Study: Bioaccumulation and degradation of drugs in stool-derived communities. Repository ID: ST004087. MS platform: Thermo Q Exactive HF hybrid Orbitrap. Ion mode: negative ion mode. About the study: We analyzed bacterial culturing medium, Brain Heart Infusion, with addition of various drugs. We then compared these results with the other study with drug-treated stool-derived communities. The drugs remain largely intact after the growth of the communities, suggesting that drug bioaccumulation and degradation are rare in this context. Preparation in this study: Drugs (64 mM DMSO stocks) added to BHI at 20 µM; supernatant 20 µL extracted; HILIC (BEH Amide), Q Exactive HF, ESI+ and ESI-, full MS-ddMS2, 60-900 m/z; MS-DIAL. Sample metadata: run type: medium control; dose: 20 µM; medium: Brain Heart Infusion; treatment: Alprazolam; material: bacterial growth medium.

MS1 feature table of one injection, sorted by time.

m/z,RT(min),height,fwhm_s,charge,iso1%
237.099,2.44,2.3e5,2,-,-
283.945,2.44,2.2e5,3,-,-
368.120,2.44,2.2e5,4,-,-
243.099,2.44,2.0e5,3,-,-
273.110,2.44,1.9e5,3,-,-
267.010,2.44,1.7e5,4,-,-
373.173,2.44,1.6e5,5,-,-
391.138,2.44,1.6e5,3,-,-
185.093,2.44,1.5e5,2,-,-
214.072,2.44,1.5e5,2,-,-
240.099,2.44,1.5e5,2,-,-
484.278,2.44,1.3e5,3,-,-
259.049,2.45,1.0e6,2,1,11
302.136,2.45,7.8e5,2,-,-
355.163,2.45,7.4e5,2,1,19
277.119,2.45,7.4e5,3,1,18
301.141,2.45,6.7e5,3,1,15
78.985,2.45,5.8e5,2,-,-
191.019,2.45,4.8e5,3,-,-
304.134,2.45,4.5e5,2,-,-
351.060,2.45,4.1e5,2,-,-
219.077,2.45,3.9e5,2,-,-
362.176,2.45,3.5e5,2,-,-
335.073,2.45,3.2e5,2,-,-
156.093,2.45,3.1e5,3,-,-
793.411,2.45,3.0e5,2,-,-
471.283,2.45,2.9e5,2,-,-
371.230,2.45,2.7e5,4,-,-
287.968,2.45,2.6e5,2,-,-
274.093,2.45,2.4e5,3,-,-
218.067,2.45,2.3e5,3,-,-
272.125,2.45,2.2e5,2,-,-
387.061,2.45,2.1e5,2,-,-
294.083,2.45,2.0e5,2,-,-
469.230,2.45,2.0e5,2,-,-
419.207,2.45,1.9e5,3,-,-
345.130,2.45,1.9e5,3,-,-
157.025,2.45,1.9e5,2,-,-
334.977,2.45,1.7e5,2,-,-
405.154,2.45,1.4e5,2,-,-
255.099,2.45,1.4e5,3,-,-
357.178,2.45,1.4e5,3,-,-
356.066,2.45,1.4e5,3,-,-
260.078,2.45,1.3e5,3,-,-
315.120,2.45,1.3e5,4,-,-
231.098,2.46,1.1e6,2,-,-
287.125,2.46,1.0e6,3,1,8
445.183,2.46,9.6e5,2,1,16
242.052,2.46,8.9e5,4,1,10
68.995,2.46,8.0e5,10,-,-
232.931,2.46,5.4e5,3,1,26
367.105,2.46,3.7e5,3,-,-
243.062,2.46,2.8e5,2,-,-
429.199,2.46,2.7e5,3,-,-
147.029,2.46,2.7e5,4,-,-
617.276,2.46,2.4e5,3,-,-
442.267,2.46,2.3e5,2,-,-
158.045,2.46,2.3e5,4,-,-
301.177,2.46,1.7e5,3,-,-
245.114,2.46,1.6e5,3,-,-
367.136,2.46,1.6e5,2,-,-
375.177,2.46,1.4e5,2,-,-
332.146,2.46,1.3e5,3,-,-
216.970,2.46,1.3e5,3,-,-
187.941,2.46,9.4e5,3,-,-
187.072,2.46,9.0e5,2,-,-
756.395,2.46,8.0e5,3,1,47
366.180,2.46,7.6e5,3,1,19
510.267,2.46,6.4e5,3,1,29
257.114,2.46,3.2e5,3,-,-
229.937,2.46,3.1e5,3,-,-
409.246,2.46,2.5e5,4,-,-
175.024,2.46,1.6e5,3,-,-
444.197,2.46,1.5e5,3,-,-
227.078,2.46,1.5e5,2,-,-
392.183,2.46,1.4e5,3,-,-
142.050,2.47,1.3e6,2,-,-
322.114,2.47,7.9e5,2,-,-
279.135,2.47,7.0e5,3,1,22
272.162,2.47,4.8e5,3,-,-
146.938,2.47,3.8e5,6,-,-
459.199,2.47,2.7e5,2,-,-
470.262,2.47,2.1e5,3,-,-
323.102,2.47,1.9e5,2,-,-
272.024,2.47,1.6e5,2,-,-
450.246,2.47,1.3e5,3,-,-
244.083,2.47,1.3e5,2,-,-
447.225,2.47,1.3e5,2,-,-
245.096,2.48,5.4e5,3,-,-
177.040,2.48,5.2e5,2,-,-
376.188,2.48,4.5e5,3,-,-
363.178,2.48,4.0e5,3,-,-
236.093,2.48,3.5e5,2,-,-
215.090,2.48,3.4e5,4,-,-
144.077,2.48,3.0e5,2,-,-
201.957,2.48,2.9e5,3,-,-
174.077,2.48,2.4e5,4,-,-
501.200,2.48,2.4e5,2,-,-
357.215,2.48,2.1e5,5,-,-
314.136,2.48,2.0e5,5,-,-
425.161,2.48,1.8e5,3,-,-
284.045,2.48,1.8e5,4,-,-
105.018,2.48,1.7e5,2,-,-
217.083,2.48,1.6e5,2,-,-
233.930,2.48,1.5e5,3,-,-
246.062,2.48,1.5e5,3,-,-
365.135,2.48,1.5e5,2,-,-
355.199,2.48,1.3e5,3,-,-
365.120,2.48,1.2e6,1,-,-
409.147,2.48,1.0e6,1,-,-
305.081,2.48,7.8e5,1,-,-
401.157,2.48,5.3e5,2,-,-
88.039,2.48,4.1e5,2,-,-
657.327,2.48,3.2e5,2,1,40
117.928,2.48,3.2e5,3,-,-
284.162,2.48,3.1e5,3,-,-
444.247,2.48,3.0e5,2,-,-
488.273,2.48,2.5e5,2,-,-
131.045,2.48,2.5e5,2,-,-
260.104,2.48,2.3e5,2,-,-
170.045,2.48,2.3e5,4,-,-
224.067,2.48,1.7e5,2,-,-
259.073,2.48,1.6e5,2,-,-
141.066,2.48,1.5e5,2,-,-
235.926,2.48,1.4e5,6,-,-
544.278,2.48,1.3e5,2,-,-
393.188,2.49,1.1e6,5,1,16
187.022,2.49,5.8e5,3,-,-
131.034,2.49,5.6e5,4,-,-
297.071,2.49,5.0e5,2,-,-
333.131,2.49,3.5e5,3,-,-
85.029,2.49,2.1e5,2,-,-
209.066,2.49,1.6e5,2,-,-
143.034,2.50,1.3e6,2,1,9
269.112,2.50,6.2e5,5,-,-
129.936,2.50,5.4e5,2,-,-
226.065,2.50,5.0e5,2,-,-
99.925,2.50,4.2e5,3,-,-
252.099,2.50,2.6e5,2,-,-
326.125,2.50,2.4e5,3,-,-
281.112,2.50,2.1e5,3,-,-
174.926,2.50,1.6e5,2,-,-
95.013,2.50,1.6e5,3,-,-
125.024,2.50,1.3e5,2,-,-
523.253,2.51,2.7e5,3,1,24
622.892,2.51,2.7e5,3,-,-
289.081,2.51,2.4e5,3,-,-
758.868,2.51,5.0e5,3,-,-
826.855,2.51,3.5e5,3,-,-
337.100,2.51,2.5e5,4,-,-
894.842,2.51,1.6e5,2,-,-
691.382,2.51,1.4e5,2,-,-
725.375,2.51,1.4e5,3,-,-
113.322,2.51,1.4e5,2,-,-
590.903,2.51,1.3e5,3,-,-
724.874,2.52,1.3e6,3,1,16
248.054,2.52,1.3e6,2,1,12
316.041,2.52,9.2e5,2,1,14
792.861,2.52,9.0e5,3,1,15
267.060,2.52,7.6e5,3,1,10
690.880,2.52,5.3e5,3,-,-
335.048,2.52,3.8e5,2,-,-
384.029,2.52,3.0e5,2,-,-
452.017,2.52,2.1e5,3,-,-
793.363,2.52,1.4e5,3,2,91
403.035,2.52,1.4e5,2,-,-
184.059,2.53,4.0e5,3,-,-
102.956,2.53,2.3e5,5,-,-
62.241,2.53,1.3e5,3,-,-
860.848,2.53,5.7e5,3,-,-
589.901,2.53,3.2e5,3,-,-
84.990,2.53,1.5e5,4,-,-
112.648,2.53,1.4e5,4,-,-
129.038,2.54,1.5e6,1,-,-
323.084,2.54,7.4e5,2,-,-
391.072,2.54,3.0e5,2,-,-
360.128,2.54,2.4e5,3,-,-
228.049,2.54,2.3e5,2,-,-
146.082,2.54,2.2e5,5,-,-
367.110,2.54,1.9e5,2,-,-
353.094,2.54,1.6e5,2,-,-
215.997,2.54,1.4e5,3,-,-
435.098,2.54,1.3e5,2,-,-
160.061,2.55,1.4e6,4,1,9
132.923,2.55,7.4e5,5,-,-
101.933,2.55,6.4e5,2,-,-
299.123,2.55,6.2e5,2,-,-
116.920,2.55,6.0e5,3,-,-
370.162,2.55,3.9e5,4,-,-
145.923,2.55,3.6e5,5,-,-
113.925,2.55,3.0e5,5,-,-
671.936,2.55,3.0e5,2,-,-
297.070,2.55,2.2e5,2,-,-
495.190,2.55,2.0e5,3,-,-
287.069,2.55,1.7e5,2,-,-
521.187,2.55,1.7e5,2,-,-
543.169,2.55,1.4e5,2,-,-
133.923,2.55,1.4e5,3,-,-
102.931,2.55,1.3e5,4,-,-
142.928,2.55,1.3e5,2,-,-
